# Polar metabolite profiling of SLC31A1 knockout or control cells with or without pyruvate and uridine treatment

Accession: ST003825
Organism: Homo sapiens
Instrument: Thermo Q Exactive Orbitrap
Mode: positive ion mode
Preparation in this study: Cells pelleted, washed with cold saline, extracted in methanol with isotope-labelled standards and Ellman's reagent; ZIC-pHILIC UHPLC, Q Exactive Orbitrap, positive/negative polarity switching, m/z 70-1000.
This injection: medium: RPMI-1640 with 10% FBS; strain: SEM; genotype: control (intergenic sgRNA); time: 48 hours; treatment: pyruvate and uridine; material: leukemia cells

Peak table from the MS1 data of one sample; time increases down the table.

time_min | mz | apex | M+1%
2.35 | 437.045 | 1.2e5 | -
2.35 | 176.082 | 6.5e4 | -
2.38 | 151.086 | 3.0e5 | -
2.38 | 261.087 | 1.7e5 | -
2.38 | 350.059 | 9.4e4 | -
2.38 | 787.658 | 8.3e4 | -
2.38 | 341.169 | 7.1e4 | -
2.40 | 208.016 | 2.2e5 | -
2.40 | 241.082 | 2.0e5 | -
2.40 | 167.074 | 1.4e5 | -
2.40 | 177.112 | 1.2e5 | -
2.40 | 234.077 | 1.0e5 | -
2.40 | 211.045 | 1.0e5 | -
2.40 | 210.013 | 9.7e4 | -
2.40 | 386.019 | 6.2e4 | -
2.40 | 802.661 | 5.9e4 | -
2.40 | 326.252 | 5.8e4 | -
2.43 | 212.149 | 3.2e5 | -
2.43 | 152.107 | 7.3e4 | -
2.43 | 160.133 | 6.5e4 | -
2.45 | 168.078 | 1.9e5 | -
2.45 | 461.009 | 1.6e5 | -
2.45 | 198.112 | 1.3e5 | -
2.45 | 133.086 | 1.2e5 | -
2.45 | 124.076 | 9.5e4 | -
2.48 | 148.087 | 1.5e5 | -
2.48 | 222.052 | 6.5e4 | -
2.48 | 175.148 | 5.9e4 | -
2.48 | 179.127 | 5.2e4 | -
2.50 | 216.123 | 4.1e5 | -
2.50 | 120.068 | 3.1e5 | -
2.50 | 169.133 | 2.9e5 | -
2.50 | 355.112 | 2.5e5 | -
2.50 | 294.054 | 2.0e5 | -
2.50 | 167.074 | 1.9e5 | -
2.50 | 167.087 | 1.7e5 | -
2.50 | 376.058 | 1.1e5 | -
2.50 | 181.026 | 1.1e5 | -
2.50 | 341.140 | 1.0e5 | -
2.50 | 373.061 | 8.7e4 | -
